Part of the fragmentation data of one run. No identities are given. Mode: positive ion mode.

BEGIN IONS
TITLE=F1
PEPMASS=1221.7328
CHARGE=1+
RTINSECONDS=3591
499.2481 32
555.2842 28
611.3416 100
END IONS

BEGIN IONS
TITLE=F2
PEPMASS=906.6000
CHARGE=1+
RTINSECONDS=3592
255.2464 21
283.2849 27
298.9116 20
313.0600 31
371.1938 23
429.1277 23
451.3933 24
474.4495 19
506.6100 19
651.6384 69
778.1230 34
850.4429 51
888.7472 100
906.5925 44
END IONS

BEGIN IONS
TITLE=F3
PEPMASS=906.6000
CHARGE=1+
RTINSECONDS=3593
439.3564 32
442.7119 28
451.4160 28
506.0810 32
596.1172 26
635.5475 42
651.4874 100
652.3520 27
713.1823 53
794.4113 30
862.8712 30
876.8540 35
878.1810 33
888.6848 70
END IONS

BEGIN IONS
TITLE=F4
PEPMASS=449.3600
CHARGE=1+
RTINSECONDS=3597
85.1114 28
86.0928 13
99.0726 20
100.0892 15
141.0583 58
142.1043 57
289.0648 33
290.1515 92
291.1481 85
308.1915 21
309.1841 34
413.3484 13
431.4201 100
433.0828 28
END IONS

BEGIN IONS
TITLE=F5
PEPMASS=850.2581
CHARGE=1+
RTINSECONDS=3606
183.9914 9
281.0832 21
341.0664 8
355.0603 76
371.1080 24
429.0787 26
445.1624 27
503.1743 20
519.0785 9
577.2551 18
579.4834 7
814.3551 20
815.2373 100
832.6577 10
END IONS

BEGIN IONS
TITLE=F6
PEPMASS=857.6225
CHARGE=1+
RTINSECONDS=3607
116.9688 4
184.0746 100
185.0784 12
195.0374 12
END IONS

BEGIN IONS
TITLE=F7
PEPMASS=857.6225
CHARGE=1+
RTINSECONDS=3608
184.0001 22
194.9812 10
203.1788 6
219.1254 100
275.2038 45
431.3707 3
651.3882 5
783.7471 4
784.4973 7
797.6461 4
801.4961 4
838.8527 3
839.7626 13
840.6379 20
END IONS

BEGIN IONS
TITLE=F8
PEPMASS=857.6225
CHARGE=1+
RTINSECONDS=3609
184.0480 28
185.1230 5
195.0517 9
203.1231 8
219.1158 100
275.2195 42
616.2767 4
651.4037 13
783.9427 4
784.6768 11
801.6814 4
839.0090 4
839.9688 8
840.6934 20
END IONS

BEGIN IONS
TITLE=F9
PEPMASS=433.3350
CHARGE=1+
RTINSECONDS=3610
85.1106 44
127.0271 60
141.0341 61
148.8947 22
275.0600 90
289.0973 100
293.0770 28
307.2010 29
320.9056 41
322.9101 23
344.9882 8
377.0892 40
415.4134 81
416.4022 12
END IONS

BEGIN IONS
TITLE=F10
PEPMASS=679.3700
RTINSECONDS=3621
95.0863 5
117.8383 3
184.0746 100
185.0784 16
232.9445 4
387.0810 4
390.3029 4
450.9857 4
521.9138 4
549.3195 9
567.3434 4
605.3777 21
623.3856 6
661.4460 21
END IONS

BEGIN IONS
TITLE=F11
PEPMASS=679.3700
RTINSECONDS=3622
184.0015 26
185.0941 10
341.3479 6
485.4827 6
493.5389 8
521.5994 5
567.3348 6
607.5499 11
623.4729 33
632.5852 4
634.6762 3
661.5377 100
662.5323 18
670.7419 4
END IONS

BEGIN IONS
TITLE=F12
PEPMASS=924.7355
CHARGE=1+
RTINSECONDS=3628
468.3838 45
469.3024 31
577.6752 23
640.3711 14
642.5974 19
651.6410 21
664.6632 22
686.5458 15
704.4736 14
706.6558 31
806.8646 15
839.2916 16
906.5692 100
907.8942 40
END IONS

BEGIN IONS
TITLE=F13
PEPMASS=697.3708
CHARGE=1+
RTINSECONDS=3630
305.3254 21
323.3213 100
340.0365 22
487.3517 3
678.7985 8
679.7365 16
680.3742 76
END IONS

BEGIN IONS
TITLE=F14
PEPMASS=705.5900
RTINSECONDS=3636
184.0747 100
185.0782 25
186.0789 10
END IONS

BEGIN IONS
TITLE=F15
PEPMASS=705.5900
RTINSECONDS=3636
184.0525 100
185.0240 37
186.0072 15
687.6318 16
END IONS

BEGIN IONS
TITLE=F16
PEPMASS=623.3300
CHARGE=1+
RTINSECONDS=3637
361.1160 14
417.1646 100
567.3125 5
END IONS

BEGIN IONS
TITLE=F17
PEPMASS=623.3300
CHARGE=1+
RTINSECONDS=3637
361.1399 16
417.1879 100
417.8669 4
567.3388 6
END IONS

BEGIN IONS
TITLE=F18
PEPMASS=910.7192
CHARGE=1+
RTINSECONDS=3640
283.0426 17
284.1158 8
511.4819 14
628.7913 9
649.5857 29
650.5909 100
655.7030 14
692.4547 11
711.0061 8
828.7059 12
854.6010 19
857.7866 16
893.2329 13
893.9052 8
END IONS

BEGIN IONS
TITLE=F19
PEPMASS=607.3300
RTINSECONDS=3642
241.0494 11
271.2042 10
272.1943 16
279.0920 29
280.1028 28
297.0948 10
298.1313 12
335.1584 20
336.1765 35
337.1812 27
494.2329 24
495.2549 21
550.3286 30
551.3304 100
END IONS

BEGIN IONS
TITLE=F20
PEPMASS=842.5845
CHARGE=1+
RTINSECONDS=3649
184.0072 35
232.9846 11
581.2830 16
637.3297 25
657.6354 12
701.6332 26
784.5098 17
786.5461 12
787.4022 100
807.6329 16
810.7687 22
823.9695 9
824.7424 18
825.7369 27
END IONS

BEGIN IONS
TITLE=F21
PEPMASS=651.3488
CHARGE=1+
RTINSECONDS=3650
277.2630 8
295.2408 70
321.9681 39
341.3308 4
595.4258 5
632.7795 9
634.1887 100
END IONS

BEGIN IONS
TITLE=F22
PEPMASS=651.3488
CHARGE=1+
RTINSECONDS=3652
277.2751 11
295.2774 67
322.0146 39
341.4181 6
579.5779 4
595.3555 9
632.8412 13
634.1557 100
END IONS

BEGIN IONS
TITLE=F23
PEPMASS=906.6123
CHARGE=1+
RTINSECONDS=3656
184.0974 84
520.3882 29
651.5083 48
653.3925 25
689.0892 42
713.0828 30
827.4943 28
847.7406 31
850.6044 42
852.7021 24
861.5614 77
888.7048 100
889.6752 40
890.4067 24
END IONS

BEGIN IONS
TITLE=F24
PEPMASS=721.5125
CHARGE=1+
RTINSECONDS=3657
184.0096 100
185.0628 21
186.0488 5
336.3278 8
337.2042 4
362.2905 5
371.0329 13
385.3611 7
465.4334 5
580.6893 13
661.4380 8
664.9371 4
665.5651 7
703.6071 20
END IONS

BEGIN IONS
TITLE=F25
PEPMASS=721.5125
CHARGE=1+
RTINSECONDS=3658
184.0450 100
185.1419 16
336.3258 4
337.2236 8
371.1439 8
386.4162 6
397.3365 5
580.6565 14
661.5568 18
663.6226 5
665.5432 18
702.8436 4
703.7446 20
704.4113 6
END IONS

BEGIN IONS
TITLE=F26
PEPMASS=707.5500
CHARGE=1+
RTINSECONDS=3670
184.0063 100
184.9996 18
651.4175 18
END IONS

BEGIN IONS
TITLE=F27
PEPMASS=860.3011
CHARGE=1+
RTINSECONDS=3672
184.0549 6
268.2907 6
314.3166 100
315.3080 15
608.0815 41
620.1241 5
842.6725 4
END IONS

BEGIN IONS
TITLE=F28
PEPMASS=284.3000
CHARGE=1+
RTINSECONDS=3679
88.0498 4
111.1393 5
127.1474 3
150.1614 4
178.1677 3
214.1432 4
222.9862 3
228.2861 4
247.1884 9
249.2007 53
266.2588 28
267.2219 100
END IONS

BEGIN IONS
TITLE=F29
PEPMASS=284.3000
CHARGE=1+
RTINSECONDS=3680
126.1140 4
158.1255 19
172.1456 4
179.1446 5
213.2653 6
223.1127 6
224.2627 3
227.2458 4
239.1803 4
247.2155 5
248.1787 12
249.2790 45
266.2644 33
267.2488 100
END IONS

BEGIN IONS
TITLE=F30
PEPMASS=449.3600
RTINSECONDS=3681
99.1190 9
141.0728 35
142.0999 28
143.1649 9
149.1017 4
289.0664 20
290.1800 41
291.1882 49
308.2729 12
309.2637 19
393.3876 5
421.3731 5
431.4689 100
432.3721 6
END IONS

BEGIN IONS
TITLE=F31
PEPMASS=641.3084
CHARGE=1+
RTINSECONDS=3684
249.2055 5
267.2104 60
339.9689 28
622.5571 5
624.1843 100
END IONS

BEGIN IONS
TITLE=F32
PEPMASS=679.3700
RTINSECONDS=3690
95.0849 4
178.0346 3
184.0746 100
185.0787 11
248.9556 4
255.2335 11
256.2353 5
318.7990 4
352.3743 4
419.9691 4
487.8513 4
525.3522 20
605.3852 7
661.4359 6
END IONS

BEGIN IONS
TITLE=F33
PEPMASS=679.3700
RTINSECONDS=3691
184.0493 30
185.1101 6
255.2065 13
341.3505 6
355.2200 7
473.4328 12
525.4038 67
605.7291 6
622.3911 6
623.3804 88
624.3091 7
643.7609 6
661.5012 100
662.5934 24
END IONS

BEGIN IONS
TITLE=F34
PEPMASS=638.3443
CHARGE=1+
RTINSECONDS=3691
283.2654 6
337.0264 4
393.0894 10
394.0917 8
470.1251 3
525.1842 9
526.1871 30
581.2464 14
582.2504 100
END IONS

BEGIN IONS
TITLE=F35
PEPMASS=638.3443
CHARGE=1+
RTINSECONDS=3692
526.2851 4
581.2936 17
582.3030 100
583.2303 5
620.7117 7
621.4097 20
END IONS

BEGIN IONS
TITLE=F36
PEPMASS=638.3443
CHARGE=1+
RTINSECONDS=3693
526.2977 3
581.3077 18
582.2797 100
620.8359 11
621.5147 14
END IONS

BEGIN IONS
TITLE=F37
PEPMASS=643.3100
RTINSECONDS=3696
249.2940 3
267.3036 27
268.2954 11
340.0091 6
340.9878 3
342.0205 8
626.1062 100
627.0375 5
END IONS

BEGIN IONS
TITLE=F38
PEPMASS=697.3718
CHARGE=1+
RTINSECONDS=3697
305.3079 27
311.3068 7
323.2843 100
336.3362 5
339.9913 25
394.4500 5
395.4703 8
457.2587 5
458.3734 4
573.5781 4
641.3903 4
669.3266 7
678.5332 6
680.2699 97
END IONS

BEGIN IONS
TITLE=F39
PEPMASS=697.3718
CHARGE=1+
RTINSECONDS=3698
311.3386 7
323.2924 100
336.3190 3
337.2546 4
340.0292 30
394.3992 3
395.4443 8
396.4301 7
457.3117 3
458.3792 6
669.5670 4
679.0253 10
680.2892 93
681.2809 3
END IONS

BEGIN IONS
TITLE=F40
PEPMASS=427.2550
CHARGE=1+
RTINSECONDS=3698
194.9977 5
197.0133 7
210.9927 7
213.0083 7
229.0034 15
263.0609 6
265.0765 14
279.0563 5
279.0924 10
281.0716 12
295.0875 6
297.0667 6
347.1556 6
427.2549 100
END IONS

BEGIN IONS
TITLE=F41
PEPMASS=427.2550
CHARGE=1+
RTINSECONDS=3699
164.9985 7
178.9909 67
194.9764 8
247.0446 98
261.0434 97
263.0515 10
276.9944 5
279.0753 5
329.1165 100
343.0822 5
345.1536 5
347.1578 5
409.4379 3
411.2524 3
END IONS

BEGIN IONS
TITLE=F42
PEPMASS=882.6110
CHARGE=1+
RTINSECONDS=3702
184.0194 100
526.5367 3
568.3613 6
627.6282 19
737.5405 3
795.6294 3
819.5768 5
823.6331 7
826.5842 10
847.8678 7
855.1700 4
864.4286 7
865.5034 8
873.8263 4
END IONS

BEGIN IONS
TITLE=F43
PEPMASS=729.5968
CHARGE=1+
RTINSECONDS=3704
184.0018 100
391.3127 4
546.4417 3
588.5400 8
669.5342 3
670.4548 34
711.5837 14
END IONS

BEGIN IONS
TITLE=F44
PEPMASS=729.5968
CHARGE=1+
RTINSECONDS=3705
183.9945 100
391.3258 4
588.5229 6
669.6045 5
670.4938 31
711.5873 18
END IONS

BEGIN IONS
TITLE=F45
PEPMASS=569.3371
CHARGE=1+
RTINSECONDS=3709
240.9853 22
255.0009 11
256.9805 14
307.0690 11
323.0642 100
325.0800 19
337.0798 19
339.0598 20
389.1478 20
405.1429 100
407.1588 25
471.2263 10
487.2217 23
489.2372 13
END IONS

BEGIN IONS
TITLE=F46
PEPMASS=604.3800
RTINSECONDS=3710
147.1176 6
223.0537 16
225.0691 4
241.0632 7
279.1164 100
297.1270 16
335.1789 8
343.0889 10
361.0995 9
399.1519 7
417.1597 5
437.1344 4
493.1937 9
549.2573 7
END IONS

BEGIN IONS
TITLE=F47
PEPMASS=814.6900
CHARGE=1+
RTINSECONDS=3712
184.0125 100
185.0079 11
629.6193 73
673.5603 6
795.7971 3
796.7997 17
END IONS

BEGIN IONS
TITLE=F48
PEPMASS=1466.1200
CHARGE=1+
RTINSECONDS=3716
706.5566 5
732.5703 69
733.6283 100
734.6024 61
746.5984 9
747.6202 11
748.6619 9
760.6266 5
916.6544 5
917.6727 5
1407.0663 7
END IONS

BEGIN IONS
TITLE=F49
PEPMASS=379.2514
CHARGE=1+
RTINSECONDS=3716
122.9939 7
138.9890 15
156.9997 13
175.0620 14
191.0572 32
193.0728 63
209.0679 34
243.1253 36
259.1204 72
261.1359 100
275.1154 10
277.1312 29
311.1883 25
329.1990 40
END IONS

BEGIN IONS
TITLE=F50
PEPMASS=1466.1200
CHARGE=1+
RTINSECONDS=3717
706.6312 5
732.5732 57
733.5936 100
734.5731 56
746.5883 10
747.5815 13
748.5973 9
760.6891 5
916.7072 5
917.6282 5
1407.2323 5
END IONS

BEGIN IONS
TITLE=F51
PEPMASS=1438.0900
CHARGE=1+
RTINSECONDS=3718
705.7198 7
706.5690 81
720.6581 14
732.5914 100
733.6077 10
746.6272 17
889.5732 5
915.6646 13
916.7903 13
1379.1223 5
END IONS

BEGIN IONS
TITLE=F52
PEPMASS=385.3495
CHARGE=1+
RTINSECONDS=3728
159.1001 14
177.1074 5
205.1656 5
215.2125 5
217.1416 5
219.1554 5
231.1946 5
241.1769 6
255.1991 8
257.1772 6
275.2949 5
285.2154 9
303.2501 9
367.3455 100
END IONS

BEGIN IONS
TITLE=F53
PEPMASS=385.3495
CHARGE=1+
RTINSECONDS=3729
159.1347 17
161.1125 5
177.1961 5
205.1943 5
217.2104 5
219.1966 5
231.1857 7
241.2270 6
255.2668 8
257.2378 7
285.2838 11
303.3254 8
367.3898 100
368.4056 4
END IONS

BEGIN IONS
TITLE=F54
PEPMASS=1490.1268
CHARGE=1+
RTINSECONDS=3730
732.6178 94
746.7736 14
758.6531 100
759.5779 4
772.7495 16
783.7347 4
784.6997 3
915.6584 6
941.7546 5
1431.2028 6
END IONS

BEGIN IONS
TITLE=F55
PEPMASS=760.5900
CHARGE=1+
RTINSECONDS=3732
183.9807 100
184.9829 13
186.0686 3
314.2526 5
END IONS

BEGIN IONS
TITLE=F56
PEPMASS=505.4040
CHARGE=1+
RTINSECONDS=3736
281.1049 9
283.0912 6
295.2037 5
395.2827 4
417.1285 4
431.4128 5
433.4745 10
447.4926 5
449.5120 9
459.4627 7
469.5585 11
487.4778 100
488.3655 30
489.1769 4
END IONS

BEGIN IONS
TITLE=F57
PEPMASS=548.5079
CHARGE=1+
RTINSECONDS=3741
136.0612 24
196.0547 43
214.0645 56
245.0143 20
254.7376 24
267.3244 21
284.2971 100
291.8022 22
310.3320 34
399.1512 89
494.9889 22
END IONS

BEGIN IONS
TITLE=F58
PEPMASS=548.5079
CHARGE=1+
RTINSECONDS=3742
282.2968 16
419.3534 6
474.1851 6
475.4493 100
503.5741 4
530.5913 32
531.5295 30
539.9276 5
END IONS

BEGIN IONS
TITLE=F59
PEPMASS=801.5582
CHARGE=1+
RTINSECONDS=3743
184.0184 9
203.1430 6
219.1322 100
560.2958 3
660.6594 10
728.3889 7
783.7852 14
784.6681 23
END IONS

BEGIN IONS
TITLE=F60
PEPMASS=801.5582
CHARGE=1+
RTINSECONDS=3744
184.0292 11
203.0813 7
219.1121 100
560.1934 3
660.6218 11
728.3175 10
783.7808 13
784.5438 26
END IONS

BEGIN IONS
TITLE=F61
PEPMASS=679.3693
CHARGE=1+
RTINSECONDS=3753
184.0745 100
185.0779 17
279.1149 7
END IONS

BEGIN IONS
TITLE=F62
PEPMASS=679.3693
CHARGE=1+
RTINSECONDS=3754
184.0405 100
185.1330 32
271.2144 20
353.3115 18
434.2473 13
472.3610 12
538.6122 24
567.3995 26
605.4493 12
622.4380 26
623.4923 62
660.8731 30
661.6188 63
662.5617 55
END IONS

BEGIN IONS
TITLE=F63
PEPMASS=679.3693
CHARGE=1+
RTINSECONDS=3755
184.0553 86
185.0368 15
271.0796 12
279.2007 21
337.2595 14
353.3285 12
469.2763 14
538.5650 26
607.7032 18
619.6322 14
623.4535 45
660.8120 21
661.5936 100
662.5621 87
END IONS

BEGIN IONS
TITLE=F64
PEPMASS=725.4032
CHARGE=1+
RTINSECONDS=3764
340.0599 24
351.3681 100
361.3729 9
362.3199 11
364.3226 25
365.3012 20
584.7561 8
666.4972 5
707.0193 9
708.2799 66
END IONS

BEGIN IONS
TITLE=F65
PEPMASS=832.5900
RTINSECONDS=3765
184.0218 100
355.1632 3
648.6487 13
649.5425 10
771.5470 7
772.5690 77
773.5659 50
END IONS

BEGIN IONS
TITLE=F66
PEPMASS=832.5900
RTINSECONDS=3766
184.0347 100
648.6288 13
649.6624 8
771.6896 8
772.5922 81
773.5640 45
END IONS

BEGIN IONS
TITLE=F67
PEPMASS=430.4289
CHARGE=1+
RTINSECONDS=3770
98.9850 100
149.0465 7
208.9542 9
210.9525 3
311.2968 18
342.0187 3
360.0319 5
361.0260 3
END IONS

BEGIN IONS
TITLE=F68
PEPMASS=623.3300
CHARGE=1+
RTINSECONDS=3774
361.1228 16
417.1833 100
417.8036 3
567.3199 7
END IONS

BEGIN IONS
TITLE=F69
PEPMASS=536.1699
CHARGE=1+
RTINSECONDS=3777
149.0459 59
167.0567 24
221.0860 10
223.0654 9
225.0444 8
239.0968 8
254.2499 7
281.0532 47
299.0639 100
308.2967 6
341.0204 6
344.9790 33
359.0308 16
415.0399 22
END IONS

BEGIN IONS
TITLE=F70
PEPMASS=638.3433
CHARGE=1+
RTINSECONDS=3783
283.3222 4
526.3812 3
581.2823 16
582.2792 100
583.0593 7
593.6791 6
620.7751 6
621.5059 19
END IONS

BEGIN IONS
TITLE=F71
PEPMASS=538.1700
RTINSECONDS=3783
149.0459 30
167.0567 12
254.2497 17
281.0531 13
281.2973 21
282.2811 100
283.0500 15
299.0638 30
299.3079 30
300.0638 15
301.0613 29
310.3122 18
346.9761 10
417.0375 18
END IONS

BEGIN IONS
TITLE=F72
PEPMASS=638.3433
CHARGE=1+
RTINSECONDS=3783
283.3535 3
526.3453 4
581.2726 17
582.3118 100
593.7844 6
619.7766 3
620.8306 7
621.4461 19
END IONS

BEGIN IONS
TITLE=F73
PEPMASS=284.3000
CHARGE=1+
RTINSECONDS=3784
123.1124 3
142.1361 3
165.1799 4
167.0707 3
186.2234 3
223.0772 3
242.2462 3
247.2718 9
248.2334 19
249.2487 54
256.2547 15
266.2315 29
267.2390 84
284.3011 100
END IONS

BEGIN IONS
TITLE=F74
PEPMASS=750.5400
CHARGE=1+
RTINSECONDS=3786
267.3050 3
361.3184 14
364.2698 100
365.2946 89
366.2744 42
385.3047 17
386.3199 37
387.3145 44
388.3171 3
390.3390 56
609.5701 23
732.5753 44
END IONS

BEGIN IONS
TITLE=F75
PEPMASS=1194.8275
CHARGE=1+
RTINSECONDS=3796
563.2892 20
619.3618 23
675.3992 42
729.2930 73
731.5063 62
785.2604 100
786.1023 5
787.5380 11
840.1561 13
841.3507 96
843.5880 11
897.3187 57
899.6692 13
953.7015 11
END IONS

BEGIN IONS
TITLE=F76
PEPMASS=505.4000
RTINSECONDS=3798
221.1157 10
222.9968 10
281.0459 68
282.0073 40
283.0071 100
284.0100 8
342.0189 8
343.0156 23
415.1277 10
416.0798 9
416.9809 65
417.9504 13
487.5197 45
488.3824 16
END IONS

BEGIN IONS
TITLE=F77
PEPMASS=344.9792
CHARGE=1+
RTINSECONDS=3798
105.1100 13
135.0874 20
149.0995 36
179.1539 13
180.2013 16
187.2124 14
217.2606 25
234.0836 14
245.1654 25
271.2402 15
277.1526 26
302.2798 22
327.3537 100
328.3843 66
END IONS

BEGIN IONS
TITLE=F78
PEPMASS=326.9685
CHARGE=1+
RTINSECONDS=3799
98.9850 13
153.0712 3
174.9936 3
228.2168 1
229.1023 2
233.0378 7
251.0486 2
296.9189 2
310.3126 7
311.9436 4
326.9676 100
END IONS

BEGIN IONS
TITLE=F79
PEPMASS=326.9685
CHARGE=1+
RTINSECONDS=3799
133.0717 5
149.1379 4
175.1294 5
189.2213 3
203.2094 3
215.1112 5
227.2451 13
228.2791 17
250.9742 80
253.2933 4
255.2638 8
271.2088 3
309.3807 6
310.2794 100
END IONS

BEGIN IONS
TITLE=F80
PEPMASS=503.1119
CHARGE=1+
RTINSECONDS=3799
147.0666 3
149.0461 100
167.0568 43
221.0861 18
239.0968 13
281.0535 42
299.0642 91
326.9686 9
341.0212 9
344.9792 49
359.0310 25
415.0403 52
END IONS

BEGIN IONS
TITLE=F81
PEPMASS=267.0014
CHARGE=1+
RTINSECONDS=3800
95.0859 100
98.9847 78
102.0619 34
109.1014 48
142.9317 36
176.8188 46
190.9796 53
193.1225 43
211.0521 52
217.9511 43
250.9797 44
256.9497 49
END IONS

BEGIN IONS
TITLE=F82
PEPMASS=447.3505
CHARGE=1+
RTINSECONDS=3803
85.0933 24
99.0906 18
141.0445 76
148.9716 7
289.0305 100
307.1255 37
END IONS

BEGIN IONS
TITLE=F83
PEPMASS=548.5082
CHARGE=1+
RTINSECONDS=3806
264.3299 7
282.3436 42
292.3551 5
293.2525 3
310.2991 5
419.4876 9
475.4703 100
492.4637 6
493.3254 4
502.7153 4
503.5959 6
530.6097 64
531.5483 38
548.5007 38
END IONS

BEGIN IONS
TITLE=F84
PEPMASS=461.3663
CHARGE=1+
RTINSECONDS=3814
85.0743 41
99.0828 37
113.0990 6
141.0586 58
149.0197 14
155.0719 66
287.0785 5
289.0799 100
303.0591 93
307.0859 39
321.1390 39
425.5206 7
443.4080 54
444.3921 9
END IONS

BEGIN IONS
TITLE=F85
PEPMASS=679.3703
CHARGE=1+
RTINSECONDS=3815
184.1248 8
305.3301 17
322.0570 59
323.3368 65
467.4368 6
489.4218 7
538.6591 13
559.6689 5
576.4865 5
623.4795 25
635.5241 5
660.4413 10
661.5615 67
662.5298 100
END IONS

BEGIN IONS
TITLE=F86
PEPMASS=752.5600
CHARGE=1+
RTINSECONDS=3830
361.2738 16
362.2955 25
363.3085 18
364.2656 59
365.2672 58
366.2679 32
387.3171 15
388.3086 30
389.3262 26
390.3217 72
391.2747 100
392.2775 68
611.5958 29
734.5771 55
END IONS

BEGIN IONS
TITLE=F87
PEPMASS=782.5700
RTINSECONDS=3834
183.9956 100
641.5732 16
723.5096 16
724.5162 5
END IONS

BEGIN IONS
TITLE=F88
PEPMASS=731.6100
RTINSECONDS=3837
183.9792 100
590.5524 8
675.2314 15
676.2601 7
713.7059 14
END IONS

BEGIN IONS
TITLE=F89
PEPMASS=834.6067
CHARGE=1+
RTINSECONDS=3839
184.0074 100
650.6912 4
774.5709 22
775.6505 16
816.8256 3
END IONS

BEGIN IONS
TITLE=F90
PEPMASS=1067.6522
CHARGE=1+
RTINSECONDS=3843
787.3368 9
843.3998 45
899.4631 72
955.5264 100
1011.5891 23
END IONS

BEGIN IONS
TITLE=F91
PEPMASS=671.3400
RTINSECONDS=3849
295.2809 42
296.2561 18
297.3510 18
340.1306 4
341.0682 5
342.0667 17
654.1318 100
END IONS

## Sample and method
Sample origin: Mus musculus
MS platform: LTQ Orbitrap Velos
Study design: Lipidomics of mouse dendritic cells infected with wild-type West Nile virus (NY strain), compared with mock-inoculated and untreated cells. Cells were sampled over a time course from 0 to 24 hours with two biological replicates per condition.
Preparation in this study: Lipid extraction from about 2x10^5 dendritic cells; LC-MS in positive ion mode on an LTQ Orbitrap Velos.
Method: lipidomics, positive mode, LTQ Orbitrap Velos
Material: dendritic cells
Treatment: West Nile virus wild type (WNV-NY)
Time: 8 h
Title: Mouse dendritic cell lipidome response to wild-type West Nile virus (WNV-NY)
